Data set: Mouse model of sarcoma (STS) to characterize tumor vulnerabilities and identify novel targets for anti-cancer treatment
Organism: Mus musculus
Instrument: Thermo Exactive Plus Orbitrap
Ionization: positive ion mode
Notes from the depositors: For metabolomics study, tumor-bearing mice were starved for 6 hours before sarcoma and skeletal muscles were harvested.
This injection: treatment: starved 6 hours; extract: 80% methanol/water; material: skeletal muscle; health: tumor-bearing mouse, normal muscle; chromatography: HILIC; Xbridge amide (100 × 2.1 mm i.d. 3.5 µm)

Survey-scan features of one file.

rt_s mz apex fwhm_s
454 195.125 8.6e4 12
454 311.125 8.2e4 5
454 255.146 7.3e4 9
454 246.109 6.3e4 9
454 127.123 6.2e4 13
454 246.038 6.1e4 5
454 219.048 6.0e4 6
454 258.109 5.5e4 8
454 216.123 5.3e4 5
454 313.144 4.5e4 11
454 82.014 4.4e4 10
454 327.008 4.4e4 15
454 208.133 4.0e4 21
454 145.134 3.9e4 9
454 97.991 3.8e4 9
454 162.149 3.7e4 14
454 326.208 3.6e4 5
454 128.082 3.3e4 11
454 160.046 3.3e4 11
454 392.288 3.2e4 15
454 371.316 3.1e4 18
454 786.598 3.0e4 10
454 253.148 2.9e4 11
454 119.083 2.8e4 8
454 379.074 2.7e4 6
454 82.065 2.7e4 11
454 174.128 2.7e4 7
454 206.103 2.6e4 7
454 123.041 2.6e4 10
455 760.585 5.4e5 11
455 256.093 4.4e5 5
455 288.075 3.9e5 11
455 333.087 3.9e5 6
455 270.065 2.9e5 5
455 154.017 2.8e5 5
455 74.071 2.5e5 8
455 565.139 1.7e5 5
455 188.128 1.6e5 13
455 735.573 1.0e5 11
455 810.601 8.0e4 12
455 240.098 7.8e4 7
455 194.103 7.3e4 8
455 298.098 6.9e4 13
455 229.011 5.7e4 6
455 184.074 4.7e4 8
455 79.021 4.6e4 15
455 112.087 4.2e4 8
455 190.108 3.5e4 6
455 172.097 3.0e4 8
457 370.052 5.2e5 7
457 196.097 4.7e5 6
457 251.070 2.9e5 6
457 180.069 2.1e5 7
457 146.093 1.4e5 8
457 298.036 1.1e5 5
457 152.047 1.1e5 11
457 177.087 1.0e5 6
457 187.127 8.6e4 22
457 219.175 7.5e4 21
457 386.027 7.4e4 5
457 239.114 7.1e4 7
457 427.044 6.7e4 5
457 111.055 6.7e4 13
457 125.000 6.2e4 6
457 95.060 5.2e4 7
457 759.572 5.0e4 14
457 266.089 4.8e4 11
457 744.590 4.6e4 10
457 322.187 4.0e4 6
457 233.114 3.9e4 6
457 275.124 3.7e4 6
457 703.574 3.7e4 10
457 808.582 3.2e4 10
458 154.134 4.5e5 6
458 138.055 4.4e5 7
458 164.092 4.1e5 8
458 186.076 3.3e5 5
458 140.011 2.8e5 7
458 252.145 2.4e5 12
458 227.139 2.3e5 8
458 310.176 1.9e5 6
458 100.988 1.9e5 6
458 343.019 1.7e5 5
458 188.032 1.6e5 6
458 155.010 1.5e5 5
458 152.995 1.4e5 6
458 87.016 1.4e5 6
458 144.066 1.2e5 6
458 834.601 1.0e5 14
458 174.087 9.9e4 7
458 96.044 9.4e4 5
458 349.117 8.2e4 6
458 806.570 7.9e4 14
458 175.108 7.8e4 9
458 80.974 7.6e4 6
458 75.044 7.5e4 6
458 116.995 7.4e4 5
458 190.048 6.7e4 5
458 339.070 5.8e4 6
458 281.154 5.5e4 5
458 227.103 5.3e4 6
458 784.583 4.3e4 8
458 121.029 4.1e4 6
458 120.091 3.7e4 11
458 245.113 3.6e4 5
458 201.124 3.3e4 6
459 320.074 3.9e5 6
459 76.022 3.5e5 5
459 755.141 2.6e5 5
459 290.135 2.3e5 6
459 245.059 2.1e5 5
459 213.123 1.9e5 11
459 290.081 1.8e5 5
459 186.008 1.5e5 5
459 207.098 1.5e5 5
459 192.987 1.1e5 5
459 189.087 7.7e4 5
459 128.071 7.6e4 9
459 83.060 2.8e4 5
460 245.107 5.4e5 5
460 166.086 5.2e5 6
460 472.097 5.1e5 5
460 162.022 3.6e5 5
460 149.058 3.5e5 5
460 77.022 2.4e5 5
460 236.149 2.4e5 12
460 92.017 2.2e5 6
460 131.034 1.9e5 5
460 112.023 1.8e5 5
460 100.076 1.7e5 6
460 568.138 1.4e5 5
460 170.043 1.3e5 5
460 199.181 1.3e5 25
460 117.066 9.0e4 5
460 171.077 5.6e4 9
461 521.069 5.5e5 5
461 138.043 5.4e5 5
461 673.091 4.9e5 5
461 198.089 2.9e5 3
461 213.016 2.5e5 6
461 615.154 1.3e5 5
461 114.055 1.3e5 12
462 315.059 3.9e5 5
462 405.010 3.5e5 5
464 479.140 4.9e5 5
464 88.039 4.4e5 6
465 416.198 1.1e5 6
465 72.054 8.4e4 8
466 115.050 5.5e5 7
466 72.055 5.5e5 7
466 721.239 3.1e5 5
467 821.245 3.6e5 5
467 455.129 2.0e5 6
467 71.066 8.1e4 6
467 91.052 6.4e4 9
468 285.129 4.9e5 8
468 170.033 3.8e5 9
468 306.076 3.0e5 7
468 495.135 2.7e5 5
468 177.033 2.6e5 7
468 523.177 1.2e5 5
469 392.107 3.5e5 5
469 542.069 1.7e5 5
469 414.088 1.4e5 3
470 350.085 5.0e5 6
470 324.059 5.0e5 7
470 364.066 4.8e5 8
470 521.067 3.5e5 3
470 103.039 3.2e5 6
470 233.132 3.0e5 7
470 323.218 3.0e5 5
470 85.029 2.7e5 12
470 118.061 2.6e5 5
470 84.044 2.3e5 3
470 609.085 1.4e5 3
470 221.077 9.9e4 5
472 283.019 5.0e5 6
472 447.068 4.4e5 6
472 444.032 3.8e5 9
472 112.051 2.8e5 5
472 205.082 2.6e5 5
472 144.102 2.2e5 5
472 335.074 2.1e5 5
472 470.167 1.7e5 3
472 184.095 1.5e5 5
472 97.029 1.4e5 7
472 83.060 9.3e4 6
472 81.034 9.3e4 5
472 300.192 9.0e4 5
472 72.081 8.9e4 5
472 215.139 8.2e4 5
472 91.054 2.9e4 5
473 193.155 3.5e5 6
473 273.158 3.2e5 6
473 133.083 3.1e5 6
473 132.093 2.7e5 5
473 190.144 2.0e5 8
473 158.030 1.9e5 5
473 404.026 1.5e5 6
473 416.036 1.4e5 5
473 217.130 1.3e5 5
473 460.062 1.2e5 5
473 236.149 1.0e5 6
473 138.049 9.6e4 6
473 187.108 9.2e4 7
473 325.043 9.0e4 7
473 450.019 8.1e4 5
473 460.027 7.6e4 5
473 308.082 7.0e4 5
473 443.048 6.9e4 5
473 205.127 6.4e4 5
473 90.526 3.4e4 7
474 234.087 4.9e5 5
474 191.066 4.2e5 6
474 174.008 3.1e5 6
474 211.964 3.1e5 6
474 181.029 2.6e5 6
474 177.958 2.4e5 6
474 627.950 2.4e5 5
474 104.071 1.9e5 6
474 639.073 1.8e5 4
474 649.031 1.0e5 4
474 142.086 1.0e5 6
474 371.037 1.0e5 6
474 144.138 7.9e4 26
474 309.095 7.6e4 6
474 195.986 7.5e4 5
474 218.984 7.5e4 4
474 362.986 7.3e4 6
474 104.142 6.7e4 8
474 104.117 5.9e4 5
474 279.159 5.5e4 9
474 246.170 5.4e4 13
474 104.122 4.0e4 11
475 348.134 5.4e5 6
475 105.104 3.5e5 11
475 142.035 2.8e5 11
475 136.931 2.7e5 7
475 570.999 2.2e5 6
475 231.170 1.7e5 6
475 349.074 1.1e5 7
475 251.137 1.0e5 5
475 367.143 9.7e4 6
475 130.066 9.3e4 13
475 70.064 9.2e4 6
475 545.951 8.4e4 5
475 219.175 8.0e4 32
475 145.050 7.2e4 6
475 275.025 6.5e4 5
475 82.537 5.3e4 7
475 70.064 3.2e4 6
476 166.054 3.0e5 8
476 283.000 2.3e5 6
476 360.150 2.2e5 6
476 191.103 1.9e5 7
476 111.092 1.6e5 34
476 760.585 1.4e5 33
476 407.106 1.2e5 5
476 267.023 1.0e5 6
476 228.233 6.4e4 15
476 205.119 5.9e4 5
477 495.124 4.9e5 7
477 185.024 4.5e5 7
477 331.093 4.4e5 6
477 100.112 4.1e5 12
477 259.108 4.0e5 6
477 676.042 3.5e5 6
477 226.050 3.2e5 6
477 127.098 2.6e5 13
477 152.032 2.6e5 7
477 203.034 2.1e5 7
477 149.024 2.0e5 66
477 315.116 1.8e5 5
477 229.067 1.8e5 6
477 119.090 1.5e5 14
477 429.070 1.5e5 6
477 574.106 1.3e5 6
477 189.124 1.3e5 6
477 171.077 1.2e5 5
477 86.096 1.2e5 9
477 218.114 1.1e5 5
477 210.073 1.1e5 6
477 227.139 9.7e4 8
477 245.045 7.1e4 9
477 356.078 6.4e4 6
477 530.219 6.4e4 5
477 118.069 6.2e4 33
477 278.146 6.0e4 7
477 221.186 5.9e4 6
477 149.026 4.8e4 6
479 151.048 4.5e5 7
479 184.074 3.7e5 6
479 296.066 3.3e5 5
479 291.130 3.3e5 6
479 173.092 2.1e5 12
479 334.118 1.8e5 6
479 185.033 1.7e5 7
479 293.146 1.5e5 7
479 455.192 1.3e5 5
479 535.164 1.1e5 5
479 104.114 1.1e5 9
479 112.039 1.0e5 7
479 271.104 9.1e4 7
479 161.092 8.7e4 5
479 152.093 8.6e4 5
479 85.041 7.3e4 6
479 191.041 6.8e4 7
479 299.127 6.6e4 11
479 208.133 5.9e4 11
480 247.094 3.9e5 12
480 190.119 3.9e5 7
480 252.145 3.2e5 11
480 132.138 2.7e5 11
480 523.999 2.2e5 8
480 288.096 2.1e5 6
480 116.107 1.5e5 12
480 290.066 1.1e5 5
480 484.977 1.0e5 7
480 366.140 8.0e4 6
480 100.076 7.3e4 26
480 734.569 6.7e4 16
480 220.071 6.5e4 9
480 761.588 5.7e4 13
480 244.075 5.1e4 5
480 505.988 5.0e4 6
480 172.153 4.8e4 27
480 95.013 4.6e4 5
480 98.097 2.6e4 13
481 104.111 3.3e5 13
481 385.129 3.2e5 7
481 369.214 2.9e5 6
481 99.092 2.9e5 42
481 87.044 1.3e5 6
481 362.133 1.1e5 5
481 490.074 1.0e5 8
481 203.103 8.7e4 6
481 332.147 8.2e4 6
481 204.018 7.8e4 5
481 569.056 7.4e4 5
481 170.058 6.1e4 13
481 402.056 5.0e4 5
481 82.998 4.9e4 28
481 469.071 4.0e4 8
482 87.055 4.6e5 8
482 283.046 3.0e5 8
482 238.045 2.9e5 7
482 389.132 1.6e5 7
482 155.043 1.6e5 10
482 70.065 1.3e5 6
482 150.076 8.9e4 5
482 204.098 8.8e4 6
482 174.149 8.8e4 5
482 120.966 7.0e4 14
482 405.210 6.5e4 4
482 446.046 4.4e4 5
482 195.003 2.5e4 20
483 116.034 2.2e5 8
483 163.072 1.0e5 6
483 128.046 7.1e4 58
483 351.199 6.4e4 5
483 74.024 5.7e4 10
483 156.990 4.1e4 10
483 179.982 2.4e4 16
484 101.060 5.2e5 7
484 116.071 3.7e5 7
484 115.087 3.4e5 7
484 164.092 3.1e5 7
484 164.008 2.8e5 19
484 182.115 2.7e5 6
484 114.055 2.5e5 7
484 70.065 2.2e5 6
484 177.101 1.6e5 6
484 141.066 1.1e5 6
484 133.097 9.8e4 5
484 449.077 8.6e4 4
484 214.059 8.3e4 6
484 448.167 7.4e4 5
484 158.093 6.5e4 5
484 307.173 5.7e4 5
484 482.023 5.4e4 10
484 305.028 5.3e4 10
484 123.042 4.6e4 9
484 98.060 2.7e4 10
486 257.090 3.4e5 11
486 145.050 7.7e4 9
487 325.113 2.7e5 7
487 401.215 1.8e5 9
487 435.161 1.1e5 6
487 335.064 7.5e4 11
487 386.240 6.0e4 7
487 342.140 5.4e4 6
487 128.018 4.9e4 21
487 218.125 4.3e4 6
487 125.028 2.7e4 21
488 323.145 1.5e5 7
488 163.060 9.4e4 7
488 138.049 2.5e4 13
489 358.594 1.4e5 6
489 243.074 1.3e5 15
489 365.106 1.2e5 10
